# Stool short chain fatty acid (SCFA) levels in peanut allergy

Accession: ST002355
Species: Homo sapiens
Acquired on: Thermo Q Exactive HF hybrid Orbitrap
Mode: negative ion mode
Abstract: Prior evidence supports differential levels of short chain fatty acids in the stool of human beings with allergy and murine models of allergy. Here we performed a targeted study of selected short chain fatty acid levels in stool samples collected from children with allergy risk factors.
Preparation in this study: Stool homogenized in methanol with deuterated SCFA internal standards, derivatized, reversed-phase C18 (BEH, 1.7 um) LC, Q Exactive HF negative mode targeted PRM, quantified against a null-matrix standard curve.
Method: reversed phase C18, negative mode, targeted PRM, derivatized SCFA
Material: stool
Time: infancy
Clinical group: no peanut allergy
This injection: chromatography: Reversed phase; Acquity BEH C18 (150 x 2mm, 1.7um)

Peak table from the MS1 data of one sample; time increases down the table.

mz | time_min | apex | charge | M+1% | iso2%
397.0783 | 10.49 | 1.3e4 | - | - | -
174.9962 | 10.49 | 1.1e4 | - | - | -
351.2179 | 10.49 | 7.9e3 | - | - | -
395.1302 | 10.49 | 7.2e3 | - | - | -
154.0136 | 10.49 | 5.9e3 | - | - | -
319.1551 | 10.50 | 2.1e4 | - | - | -
243.9559 | 10.50 | 5.7e3 | - | - | -
282.9535 | 10.50 | 5.7e3 | - | - | -
161.9127 | 10.50 | 5.1e3 | - | - | -
297.2422 | 10.50 | 1.9e4 | - | - | -
447.1274 | 10.50 | 7.9e3 | - | - | -
283.1551 | 10.50 | 6.6e3 | - | - | -
450.1184 | 10.50 | 5.8e3 | - | - | -
393.1416 | 10.50 | 4.9e3 | - | - | -
221.0816 | 10.51 | 1.1e4 | - | - | -
385.1693 | 10.51 | 1.5e4 | - | - | -
377.2730 | 10.51 | 5.3e3 | - | - | -
336.8560 | 10.51 | 5.3e3 | - | - | -
329.0892 | 10.52 | 6.7e3 | - | - | -
171.0267 | 10.52 | 5.2e3 | - | - | -
171.8310 | 10.52 | 8.1e3 | - | - | -
287.2230 | 10.52 | 7.4e3 | - | - | -
154.9896 | 10.52 | 5.5e3 | - | - | -
493.2245 | 10.52 | 1.3e4 | - | - | -
227.0381 | 10.52 | 6.6e3 | - | - | -
248.8998 | 10.52 | 5.7e3 | - | - | -
392.8699 | 10.52 | 5.5e3 | - | - | -
369.8611 | 10.52 | 5.3e3 | - | - | -
417.1122 | 10.52 | 5.1e3 | - | - | -
225.1493 | 10.53 | 5.3e3 | - | - | -
235.8617 | 10.53 | 8.9e3 | - | - | -
219.9497 | 10.53 | 8.3e3 | - | - | -
473.2383 | 10.53 | 8.0e3 | - | - | -
458.8618 | 10.53 | 6.2e3 | - | - | -
239.1287 | 10.53 | 6.1e3 | - | - | -
339.9086 | 10.53 | 5.7e3 | - | - | -
387.1147 | 10.53 | 5.6e3 | - | - | -
404.8436 | 10.53 | 5.6e3 | - | - | -
297.0622 | 10.54 | 2.3e4 | 1 | 17 | -
357.1088 | 10.54 | 1.5e4 | - | - | -
